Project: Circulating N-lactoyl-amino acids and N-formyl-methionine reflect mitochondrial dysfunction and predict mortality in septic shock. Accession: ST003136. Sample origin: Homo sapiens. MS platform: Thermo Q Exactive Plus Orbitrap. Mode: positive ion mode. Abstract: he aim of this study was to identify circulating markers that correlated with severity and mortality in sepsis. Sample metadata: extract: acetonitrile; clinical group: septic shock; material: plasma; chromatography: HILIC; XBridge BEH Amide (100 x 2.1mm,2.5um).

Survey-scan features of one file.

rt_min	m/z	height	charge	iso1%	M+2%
4.64	732.185	3.4e5	2	70	-
4.64	260.149	2.8e5	-	-	-
4.64	503.615	2.2e5	1	48	-
4.64	227.005	2.0e5	-	-	-
4.64	183.033	1.8e5	-	-	-
4.64	984.240	1.7e5	-	-	-
4.64	972.748	1.6e5	-	-	-
4.64	156.011	1.2e5	-	-	-
4.66	309.178	3.1e5	-	-	-
4.66	236.162	2.5e5	-	-	-
4.66	273.121	2.3e5	-	-	-
4.66	262.178	2.0e5	-	-	-
4.66	491.114	1.5e5	-	-	-
4.66	328.139	1.1e5	-	-	-
4.66	112.021	1.1e5	-	-	-
4.66	920.130	9.8e4	-	-	-
4.66	485.123	9.2e4	-	-	-
4.68	84.081	8.5e5	-	-	-
4.68	156.042	6.7e5	-	-	-
4.68	561.072	2.5e5	-	-	-
4.68	182.058	2.4e5	-	-	-
4.68	578.734	1.5e5	-	-	-
4.68	334.159	1.3e5	-	-	-
4.68	317.207	1.3e5	-	-	-
4.68	222.183	1.2e5	-	-	-
4.68	248.199	1.0e5	-	-	-
4.70	118.128	5.5e5	-	-	-
4.70	104.117	2.5e5	-	-	-
4.70	440.006	2.4e5	-	-	-
4.70	698.317	2.1e5	-	-	-
4.70	189.069	1.9e5	-	-	-
4.70	227.102	1.5e5	-	-	-
4.72	201.984	4.0e5	-	-	-
4.72	129.102	2.7e5	-	-	-
4.72	203.150	2.4e5	-	-	-
4.72	605.624	2.3e5	-	-	-
4.72	708.135	2.1e5	-	-	-
4.72	720.298	1.2e5	-	-	-
4.74	177.134	8.4e5	-	-	-
4.74	375.139	8.1e5	-	-	-
